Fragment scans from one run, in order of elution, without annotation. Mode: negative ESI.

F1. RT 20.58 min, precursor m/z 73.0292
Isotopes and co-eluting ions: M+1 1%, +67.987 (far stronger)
++++ (>60%): m/z 73.0292
++ (5-25%): m/z 72.9928

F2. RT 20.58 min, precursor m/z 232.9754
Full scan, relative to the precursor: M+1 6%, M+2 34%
++++ (>60%): m/z 59.0133
++ (5-25%): m/z 188.9856

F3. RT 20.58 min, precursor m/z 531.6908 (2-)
++++ (>60%): m/z 74.0244, 221.0669
+++ (25-60%): m/z 171.0413, 179.0564
++ (5-25%): m/z 89.0243, 101.0244, 113.0245, 119.0351, 127.0515, 131.0352, 154.0147, 161.0458, 196.0730
+ (<5%): m/z 85.0293, 96.0091, 98.0248, 143.0349, 159.0301, 172.0450, 228.5369, 238.5841, 259.9547, 271.1052, 343.2408, 366.8558, 383.1202, 398.2415, 490.8857

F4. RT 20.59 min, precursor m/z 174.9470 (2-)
++++ (>60%): m/z 78.9588
++ (5-25%): m/z 59.0133, 156.9445, 174.9470
+ (<5%): m/z 156.9366

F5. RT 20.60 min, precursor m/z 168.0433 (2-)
++++ (>60%): m/z 78.9588
++ (5-25%): m/z 168.0433

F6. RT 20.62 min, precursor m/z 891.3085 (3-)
++++ (>60%): m/z 290.0884
++ (5-25%): m/z 262.0936, 291.0921, 306.1199, 424.1466, 655.2228, 715.2435, 1200.4176, 1201.4233, 1931.6578, 1932.6545, 1991.6731
+ (<5%): m/z 202.0724, 221.0670, 244.0828, 364.1254, 383.1202, 425.1508, 568.1899, 656.2249, 671.2532, 748.2547, 835.2852, 1566.5254, 1752.6021, 1769.6082, 1933.6631, 1992.6720

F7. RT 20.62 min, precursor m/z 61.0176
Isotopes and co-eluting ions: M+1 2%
++++ (>60%): m/z 61.0176
+ (<5%): m/z 60.9926

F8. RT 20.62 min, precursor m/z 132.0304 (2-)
++++ (>60%): m/z 88.0403
+++ (25-60%): m/z 115.0038, 132.0304
++ (5-25%): m/z 71.0135, 114.0197

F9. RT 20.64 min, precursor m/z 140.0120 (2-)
++++ (>60%): m/z 78.9588
++ (5-25%): m/z 140.0120

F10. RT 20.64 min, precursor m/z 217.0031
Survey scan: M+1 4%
++++ (>60%): m/z 59.0133
+++ (25-60%): m/z 174.9927
++ (5-25%): m/z 217.0033
+ (<5%): m/z 78.9589, 96.9697

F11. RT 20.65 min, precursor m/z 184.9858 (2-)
++++ (>60%): m/z 78.9588, 96.9696
++ (5-25%): m/z 184.9859
+ (<5%): m/z 57.9751, 140.0539, 141.0921, 166.9751, 166.9838

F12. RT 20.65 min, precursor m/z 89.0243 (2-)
++++ (>60%): m/z 89.0243
+ (<5%): m/z 59.0133, 60.9925, 65.4873, 65.7239, 71.0134, 84.2372, 91.8924, 102.8205, 104.9055, 105.7003, 107.8839, 109.8402

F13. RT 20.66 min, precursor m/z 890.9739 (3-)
++++ (>60%): m/z 290.0884
++ (5-25%): m/z 291.0920, 306.1197, 424.1465, 655.2223, 715.2449, 961.3246, 1200.4175, 1931.6479, 1932.6530, 1991.6721, 1992.6698
+ (<5%): m/z 221.0669, 244.0826, 262.0937, 364.1258, 656.2264, 671.2548, 748.2569, 835.2881, 1201.4233, 1447.5254, 1751.6069, 1769.6172, 1871.6339, 1872.6382, 1889.6423, 1973.6564

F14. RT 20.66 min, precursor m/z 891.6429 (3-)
++++ (>60%): m/z 290.0883
++ (5-25%): m/z 291.0919, 306.1199, 424.1465, 655.2231, 656.2268, 715.2455, 1931.6505, 1932.6445, 1933.6567, 1992.6704
+ (<5%): m/z 202.0722, 221.0668, 262.0935, 364.1261, 383.1203, 425.1504, 568.1911, 671.2538, 716.2473, 961.3236, 962.3299, 1200.4202, 1201.4210, 1770.6138, 1975.6526, 1991.6626, 1993.6667

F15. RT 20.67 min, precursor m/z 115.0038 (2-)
++++ (>60%): m/z 71.0135
+++ (25-60%): m/z 71.0499
++ (5-25%): m/z 59.0133, 97.0296, 115.0037

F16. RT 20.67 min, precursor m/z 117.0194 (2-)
++++ (>60%): m/z 73.0292
+++ (25-60%): m/z 117.0195
++ (5-25%): m/z 99.0088
+ (<5%): m/z 59.0133, 99.9259

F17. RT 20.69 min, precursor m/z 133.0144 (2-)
++++ (>60%): m/z 115.0038
+++ (25-60%): m/z 71.0135, 133.0144
++ (5-25%): m/z 72.9928, 89.0243

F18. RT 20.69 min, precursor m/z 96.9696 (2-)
++++ (>60%): m/z 78.9588
++ (5-25%): m/z 96.9696

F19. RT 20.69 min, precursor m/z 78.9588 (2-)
++++ (>60%): m/z 78.9588
+ (<5%): m/z 62.9636

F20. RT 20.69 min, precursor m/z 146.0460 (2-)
++++ (>60%): m/z 102.0561
+++ (25-60%): m/z 128.0354, 146.0460

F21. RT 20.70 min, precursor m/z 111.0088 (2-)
++++ (>60%): m/z 111.0089
+++ (25-60%): m/z 67.0185
+ (<5%): m/z 61.3223, 78.9589, 83.0499, 85.4002

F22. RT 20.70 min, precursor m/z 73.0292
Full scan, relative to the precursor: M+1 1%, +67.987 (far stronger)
++++ (>60%): m/z 73.0292
+ (<5%): m/z 72.9927

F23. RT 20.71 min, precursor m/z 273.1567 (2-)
++++ (>60%): m/z 211.1567
+++ (25-60%): m/z 127.0515, 144.1144, 255.1464, 273.1569
++ (5-25%): m/z 128.0352, 145.0621, 145.0984, 229.1673, 237.1359
+ (<5%): m/z 96.9697, 170.1301

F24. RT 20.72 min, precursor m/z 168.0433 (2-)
++++ (>60%): m/z 78.9588
+ (<5%): m/z 168.0433

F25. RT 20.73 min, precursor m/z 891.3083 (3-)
++++ (>60%): m/z 290.0884
++ (5-25%): m/z 291.0919, 306.1197, 424.1466, 655.2226, 715.2442, 961.3209, 1200.4182, 1931.6537, 1932.6519, 1991.6682, 1992.6646
+ (<5%): m/z 202.0726, 221.0670, 262.0932, 425.1503, 568.1895, 656.2271, 748.2562, 835.2889, 962.3258, 1110.8832, 1111.3781, 1201.4204, 1752.5940, 1933.6561, 1973.6526, 1974.6577

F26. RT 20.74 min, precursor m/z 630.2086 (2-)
++++ (>60%): m/z 290.0884, 655.2224
+++ (25-60%): m/z 87.0086, 89.0243, 101.0245, 119.0351, 125.0245
++ (5-25%): m/z 97.0295, 100.0404, 113.0245, 126.0563, 142.0511, 161.0455, 170.0461, 179.0564, 221.0668, 291.0920, 306.1197, 470.1518, 572.1843, 656.2255, 715.2453, 817.2761, 835.2861
+ (<5%): m/z 138.0564, 143.0351, 168.0670, 357.1169

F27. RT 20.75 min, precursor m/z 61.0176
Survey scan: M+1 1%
++++ (>60%): m/z 61.0176
+ (<5%): m/z 60.9926

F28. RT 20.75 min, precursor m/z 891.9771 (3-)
++++ (>60%): m/z 290.0883
++ (5-25%): m/z 291.0917, 306.1196, 424.1465, 425.1498, 655.2224, 656.2265, 715.2447, 716.2488, 961.3215, 1200.4200, 1201.4196, 1932.6569, 1933.6548, 1934.6461, 1992.6703, 1993.6663
+ (<5%): m/z 202.0723, 262.0932, 292.0928, 657.2277, 748.2557, 962.3271, 963.3257, 1202.4209, 1931.6550, 1975.6514, 1994.6670

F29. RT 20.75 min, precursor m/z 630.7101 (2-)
++++ (>60%): m/z 87.0086, 290.0884, 655.2225
+++ (25-60%): m/z 89.0243, 101.0244, 119.0351, 125.0245, 656.2261
++ (5-25%): m/z 97.0296, 100.0405, 113.0245, 126.0561, 142.0511, 161.0458, 168.0667, 170.0461, 179.0563, 221.0670, 291.0919, 306.1200, 357.1178, 470.1512, 572.1852, 715.2445, 716.2473, 817.2773, 835.2869, 836.2950

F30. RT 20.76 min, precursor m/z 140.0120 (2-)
++++ (>60%): m/z 78.9588
++ (5-25%): m/z 140.0120

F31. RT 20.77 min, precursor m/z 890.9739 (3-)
++++ (>60%): m/z 290.0884
++ (5-25%): m/z 291.0918, 306.1198, 424.1469, 655.2225, 715.2450, 961.3214, 1200.4180, 1931.6523, 1932.6543, 1991.6626
+ (<5%): m/z 202.0725, 221.0669, 262.0937, 364.1260, 383.1207, 468.1734, 568.1898, 656.2256, 748.2573, 835.2883, 962.3212, 1201.4207, 1566.5293, 1871.6255, 1889.6411, 1973.6534, 1992.6660

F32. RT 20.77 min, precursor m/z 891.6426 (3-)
++++ (>60%): m/z 290.0883
++ (5-25%): m/z 291.0919, 306.1198, 424.1468, 655.2227, 656.2260, 715.2446, 961.3194, 1200.4213, 1931.6466, 1932.6530, 1933.6556, 1992.6718
+ (<5%): m/z 202.0721, 262.0935, 383.1201, 425.1504, 716.2476, 748.2566, 835.2906, 962.3254, 1111.3820, 1201.4213, 1752.5938, 1890.6305, 1974.6534, 1991.6583, 1993.6682

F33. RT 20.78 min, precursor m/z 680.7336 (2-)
++++ (>60%): m/z 290.0883, 655.2225
+++ (25-60%): m/z 101.0245, 119.0351, 125.0245, 835.2877
++ (5-25%): m/z 100.0405, 113.0246, 142.0511, 161.0458, 179.0566, 221.0671, 306.1199, 357.1171, 470.1521, 572.1848, 656.2269, 715.2455, 817.2775, 836.2919, 1039.3446
+ (<5%): m/z 97.0295, 126.0563, 154.0513, 170.0461, 383.1183, 818.2813

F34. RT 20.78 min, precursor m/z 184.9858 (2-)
++++ (>60%): m/z 78.9588, 96.9696
++ (5-25%): m/z 184.9858
+ (<5%): m/z 57.9752, 140.0541, 141.0922, 166.9752, 166.9829

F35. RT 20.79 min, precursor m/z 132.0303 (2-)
++++ (>60%): m/z 88.0403
+++ (25-60%): m/z 115.0038, 132.0304
++ (5-25%): m/z 71.0135, 114.0197
+ (<5%): m/z 72.0087, 91.6341

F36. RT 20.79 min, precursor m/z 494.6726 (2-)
++++ (>60%): m/z 145.0620
+++ (25-60%): m/z 221.0669
++ (5-25%): m/z 71.0135, 89.0243, 96.0090, 101.0245, 113.0245, 119.0351, 127.0515, 153.0670, 161.0457, 179.0466, 179.0564, 325.1154
+ (<5%): m/z 73.0291, 101.0719, 131.0352, 159.0303, 196.0729, 197.0571, 202.0723, 214.0839, 262.0934, 343.1265, 383.1201

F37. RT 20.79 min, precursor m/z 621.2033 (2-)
++++ (>60%): m/z 87.0086, 290.0884
+++ (25-60%): m/z 89.0243, 101.0245, 119.0351, 125.0246, 655.2221
++ (5-25%): m/z 97.0295, 100.0406, 113.0245, 126.0560, 138.0564, 142.0511, 168.0669, 170.0464, 179.0565, 291.0915, 306.1195, 656.2255, 715.2444, 817.2779, 835.2872
+ (<5%): m/z 112.0406, 143.0353, 202.0729, 434.1317, 716.2495, 907.3094

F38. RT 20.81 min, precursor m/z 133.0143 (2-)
++++ (>60%): m/z 115.0038
+++ (25-60%): m/z 71.0135, 133.0144
++ (5-25%): m/z 72.9928, 89.0243

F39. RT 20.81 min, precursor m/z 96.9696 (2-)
++++ (>60%): m/z 78.9588
++ (5-25%): m/z 96.9696

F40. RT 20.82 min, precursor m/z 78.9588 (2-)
++++ (>60%): m/z 78.9588

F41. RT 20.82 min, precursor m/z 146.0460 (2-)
++++ (>60%): m/z 102.0561
+++ (25-60%): m/z 128.0354, 146.0460

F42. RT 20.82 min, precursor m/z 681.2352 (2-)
++++ (>60%): m/z 290.0883, 655.2221
+++ (25-60%): m/z 101.0244, 113.0245, 119.0351, 125.0245, 656.2258, 715.2442, 835.2885
++ (5-25%): m/z 100.0405, 142.0511, 170.0467, 179.0563, 221.0670, 291.0920, 357.1172, 470.1524, 716.2482, 817.2751, 818.2783, 836.2980
+ (<5%): m/z 97.0295, 143.0351, 161.0457, 306.1198, 572.1851, 673.2307, 1039.3489

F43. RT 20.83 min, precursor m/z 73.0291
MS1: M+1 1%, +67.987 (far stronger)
++++ (>60%): m/z 73.0292
+ (<5%): m/z 65.9133, 69.0377

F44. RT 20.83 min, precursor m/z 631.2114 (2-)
++++ (>60%): m/z 87.0086, 119.0351, 290.0884, 656.2256
+++ (25-60%): m/z 89.0243, 101.0244, 113.0246, 125.0244, 291.0917, 655.2214
++ (5-25%): m/z 88.0119, 100.0404, 126.0561, 142.0509, 143.0350, 161.0458, 170.0464, 179.0564, 221.0669, 357.6185, 572.1844, 573.1867, 657.2277, 715.2438, 716.2490, 717.2507, 836.2892
+ (<5%): m/z 292.0941

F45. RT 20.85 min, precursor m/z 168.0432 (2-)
++++ (>60%): m/z 78.9588
++ (5-25%): m/z 168.0433

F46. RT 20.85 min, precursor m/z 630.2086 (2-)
++++ (>60%): m/z 290.0883, 655.2225
+++ (25-60%): m/z 87.0086, 89.0243, 101.0245, 119.0351
++ (5-25%): m/z 97.0295, 100.0405, 113.0245, 125.0245, 126.0561, 142.0511, 161.0456, 168.0668, 170.0461, 179.0562, 221.0669, 291.0912, 306.1198, 470.1515, 572.1837, 656.2249, 715.2448, 817.2776, 835.2875
+ (<5%): m/z 154.0511, 383.1198, 1039.3495

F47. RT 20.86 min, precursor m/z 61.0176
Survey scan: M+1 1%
++++ (>60%): m/z 61.0176
+ (<5%): m/z 60.9927

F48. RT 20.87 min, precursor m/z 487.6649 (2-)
++++ (>60%): m/z 113.0358
+++ (25-60%): m/z 101.0245, 131.0464, 153.0672, 179.0565, 221.0669
++ (5-25%): m/z 71.0135, 73.0292, 85.0294, 89.0243, 96.0090, 111.0566, 119.0351, 131.0352, 159.0302, 161.0457, 179.0469, 196.0728, 197.0572, 202.0723, 214.0836, 262.0933, 267.1101, 311.0999, 383.1199
+ (<5%): m/z 114.0197, 143.0352, 293.0895

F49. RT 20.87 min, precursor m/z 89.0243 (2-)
++++ (>60%): m/z 89.0243
+ (<5%): m/z 50.2808, 59.0133, 59.8620, 60.8453, 60.9926, 64.9090, 66.5651, 71.0345, 71.4450, 73.4001, 86.3428, 93.9571

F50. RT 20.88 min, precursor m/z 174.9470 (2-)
++++ (>60%): m/z 78.9588
++ (5-25%): m/z 174.9470
+ (<5%): m/z 156.9371, 156.9445

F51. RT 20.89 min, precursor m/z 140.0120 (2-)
++++ (>60%): m/z 78.9588
++ (5-25%): m/z 140.0120

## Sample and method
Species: Mus musculus
Mass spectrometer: Thermo Exactive Plus Orbitrap
Genotype: wild type
Material: bone marrow-derived macrophages
Treatment: medium control (no LPS, complete medium)
Time: 9 h
Method: HILIC, negative mode
This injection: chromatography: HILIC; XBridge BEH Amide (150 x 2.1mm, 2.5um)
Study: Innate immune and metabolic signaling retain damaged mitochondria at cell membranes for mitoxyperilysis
